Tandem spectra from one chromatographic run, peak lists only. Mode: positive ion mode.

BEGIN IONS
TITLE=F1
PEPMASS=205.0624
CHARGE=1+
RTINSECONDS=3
55.0185 67
105.0102 2
111.0209 8
121.0413 1
133.0414 4
149.0361 6
159.0569 7
187.0518 56
205.0624 100
END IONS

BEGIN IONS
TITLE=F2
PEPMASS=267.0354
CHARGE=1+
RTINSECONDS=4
73.0474 100
91.0578 99
211.0268 5
219.8653 7
225.0427 7
227.0215 12
229.0016 41
240.9471 3
247.0125 6
248.9900 3
251.0051 7
252.9833 28
265.0192 20
267.0338 20
END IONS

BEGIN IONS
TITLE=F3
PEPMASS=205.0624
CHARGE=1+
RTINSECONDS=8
55.0185 69
105.0103 2
111.0208 8
121.0415 1
133.0414 4
149.0360 6
159.0568 7
187.0518 57
205.0623 100
END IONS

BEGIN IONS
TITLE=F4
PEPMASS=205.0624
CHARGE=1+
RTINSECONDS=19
55.0185 62
105.0105 1
111.0208 7
121.0411 1
133.0412 2
149.0358 5
159.0569 6
187.0517 53
205.0623 100
END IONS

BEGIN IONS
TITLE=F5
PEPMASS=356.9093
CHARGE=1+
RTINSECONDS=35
50.0555 70
91.0579 100
169.9989 71
208.9331 79
END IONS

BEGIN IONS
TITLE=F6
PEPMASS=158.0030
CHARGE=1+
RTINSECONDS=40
58.0658 3
63.0028 2
72.0814 5
78.9976 13
97.0080 33
106.9922 36
113.0599 4
125.0026 100
140.1431 2
148.0183 4
END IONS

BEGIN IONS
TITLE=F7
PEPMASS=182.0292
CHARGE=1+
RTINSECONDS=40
80.9456 8
98.9560 2
116.9664 15
130.9819 22
131.9532 3
144.9611 2
144.9975 14
156.9976 8
159.0131 100
175.0087 4
END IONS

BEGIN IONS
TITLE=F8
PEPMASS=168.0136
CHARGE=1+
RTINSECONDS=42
80.9456 2
116.9664 11
130.9819 68
142.9817 4
144.9975 100
153.9971 4
168.0131 3
END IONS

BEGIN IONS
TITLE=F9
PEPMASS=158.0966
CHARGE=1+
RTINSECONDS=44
55.9350 4
63.0027 2
72.0814 6
78.9976 13
97.0081 27
106.9923 33
113.0599 6
116.0706 2
125.0027 94
128.9505 3
146.9612 2
148.0186 3
153.0335 4
158.0964 100
END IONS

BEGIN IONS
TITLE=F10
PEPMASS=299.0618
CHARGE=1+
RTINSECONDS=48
82.8705 5
220.1880 15
266.9999 6
283.0299 25
285.0287 8
299.0620 100
END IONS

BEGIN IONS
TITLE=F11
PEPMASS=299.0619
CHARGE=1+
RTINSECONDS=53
73.0473 6
148.9709 5
162.9490 4
209.2259 4
220.1756 7
220.1965 9
251.7791 4
266.9987 7
268.9989 4
281.0510 6
283.0301 21
285.0307 5
285.2318 4
299.0621 100
END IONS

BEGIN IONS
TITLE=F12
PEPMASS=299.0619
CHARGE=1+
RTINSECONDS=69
219.8611 11
219.8835 3
244.8440 3
266.9975 5
281.0511 5
283.0309 14
299.0618 100
END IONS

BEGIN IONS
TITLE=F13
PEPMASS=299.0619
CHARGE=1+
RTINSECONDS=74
73.0476 4
96.9430 4
101.9063 3
137.8815 4
219.8704 13
240.9411 4
281.0528 6
283.0307 14
299.0618 100
END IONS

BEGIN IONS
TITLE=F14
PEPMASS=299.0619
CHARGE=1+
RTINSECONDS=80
73.0472 5
78.8833 5
159.8793 5
219.8595 13
266.9974 8
283.0312 20
299.0615 100
END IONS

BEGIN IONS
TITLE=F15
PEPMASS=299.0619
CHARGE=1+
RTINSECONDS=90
73.0472 7
87.9644 4
131.9927 5
144.8811 4
179.9656 5
182.1201 5
219.8601 18
266.9963 5
267.0958 5
281.0508 9
283.0287 14
299.0620 100
END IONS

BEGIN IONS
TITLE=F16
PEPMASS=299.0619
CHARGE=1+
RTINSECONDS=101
64.0254 5
77.1014 4
91.0583 6
107.0094 6
137.0871 5
219.8558 16
266.9977 7
281.0526 5
283.0299 28
299.0616 100
END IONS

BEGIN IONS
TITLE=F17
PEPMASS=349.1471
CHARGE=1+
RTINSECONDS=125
70.0436 4
173.0789 19
221.8598 8
291.1423 12
318.6722 4
349.1449 100
END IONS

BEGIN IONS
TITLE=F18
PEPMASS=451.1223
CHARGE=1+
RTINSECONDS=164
203.9108 5
331.1734 26
346.3814 6
363.9668 6
371.1667 11
393.1754 22
451.1190 100
END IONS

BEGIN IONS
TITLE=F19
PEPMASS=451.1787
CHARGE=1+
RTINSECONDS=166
60.9335 3
71.0391 3
81.9876 3
99.9297 3
175.0647 3
220.2540 9
331.1702 7
335.1700 4
357.9882 3
393.1732 42
451.1780 100
END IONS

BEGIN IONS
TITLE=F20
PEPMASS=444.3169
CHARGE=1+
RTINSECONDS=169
57.0706 11
74.0970 100
89.0603 5
209.8278 4
283.0691 4
300.7144 5
303.3277 4
392.8141 4
END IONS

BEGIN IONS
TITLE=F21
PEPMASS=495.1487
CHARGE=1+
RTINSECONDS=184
55.0152 4
74.0968 3
104.9809 3
142.9382 5
153.0701 3
219.1370 12
239.0865 3
363.2859 3
375.1982 37
437.2001 22
495.1458 100
END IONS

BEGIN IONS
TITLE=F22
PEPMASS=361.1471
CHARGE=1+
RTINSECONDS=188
74.0970 5
81.0698 5
88.0393 3
103.0389 4
137.1325 13
138.1278 8
154.1589 6
197.1649 13
270.0043 4
303.1411 12
333.8564 4
343.1339 10
361.1452 100
END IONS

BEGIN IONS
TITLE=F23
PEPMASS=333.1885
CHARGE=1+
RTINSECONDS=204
69.0338 5
70.0657 8
109.0646 6
119.0852 4
138.1277 9
157.1012 6
185.0951 5
187.0757 5
199.1110 7
227.1052 6
241.1218 5
287.1293 5
315.1331 6
333.1852 100
END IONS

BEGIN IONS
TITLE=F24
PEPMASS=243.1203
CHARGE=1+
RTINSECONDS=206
83.0862 12
126.0915 29
147.0811 6
155.0834 10
169.1003 6
197.0970 9
197.1295 22
215.0825 8
225.1246 20
243.1169 100
END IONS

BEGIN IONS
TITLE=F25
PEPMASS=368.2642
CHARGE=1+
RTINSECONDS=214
57.0706 8
74.0970 100
103.0392 11
131.9298 3
159.1841 3
277.8454 3
287.1254 3
303.3307 4
END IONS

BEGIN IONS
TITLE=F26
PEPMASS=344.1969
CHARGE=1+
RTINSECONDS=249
57.0706 11
71.9787 3
74.0970 100
121.0653 3
180.0808 21
182.0965 4
208.0757 3
210.0916 25
245.1169 3
253.0969 12
254.0809 30
277.8288 2
309.1353 3
326.1020 3
END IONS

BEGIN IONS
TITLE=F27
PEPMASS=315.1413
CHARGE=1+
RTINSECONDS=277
119.0859 7
143.0851 6
162.0546 10
199.1114 9
209.1324 7
219.2509 13
227.1061 11
227.1435 7
241.1224 11
255.1017 7
269.1184 10
269.1530 12
297.1147 12
315.1407 100
END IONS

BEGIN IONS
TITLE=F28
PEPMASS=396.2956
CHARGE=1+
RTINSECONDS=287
57.0706 11
59.0497 9
67.9059 2
69.0337 2
74.0970 100
104.1056 2
131.0704 10
132.9400 2
227.1072 3
243.1382 2
315.1215 3
325.1411 3
343.1545 3
END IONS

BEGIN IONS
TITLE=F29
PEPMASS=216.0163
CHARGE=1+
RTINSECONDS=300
54.0025 1
165.0116 18
166.0194 35
216.0161 100
END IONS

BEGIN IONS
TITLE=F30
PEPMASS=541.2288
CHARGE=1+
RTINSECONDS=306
74.0970 18
144.9933 13
147.0791 7
189.0910 7
199.0926 11
277.0712 19
303.3289 9
305.1547 9
321.0973 97
365.1244 50
409.1500 100
419.2235 23
427.1580 17
541.2208 26
END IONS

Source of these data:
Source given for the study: environmental samples
MS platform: Q Exactive HF
Preparation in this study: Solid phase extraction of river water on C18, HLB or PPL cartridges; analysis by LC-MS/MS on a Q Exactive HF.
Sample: material: river water dissolved organic matter; extract: C18 solid phase extraction
Title: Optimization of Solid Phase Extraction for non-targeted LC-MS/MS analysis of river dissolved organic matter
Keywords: DOM, River, Non-targeted metabolomics, SPE, LC-MS/MS
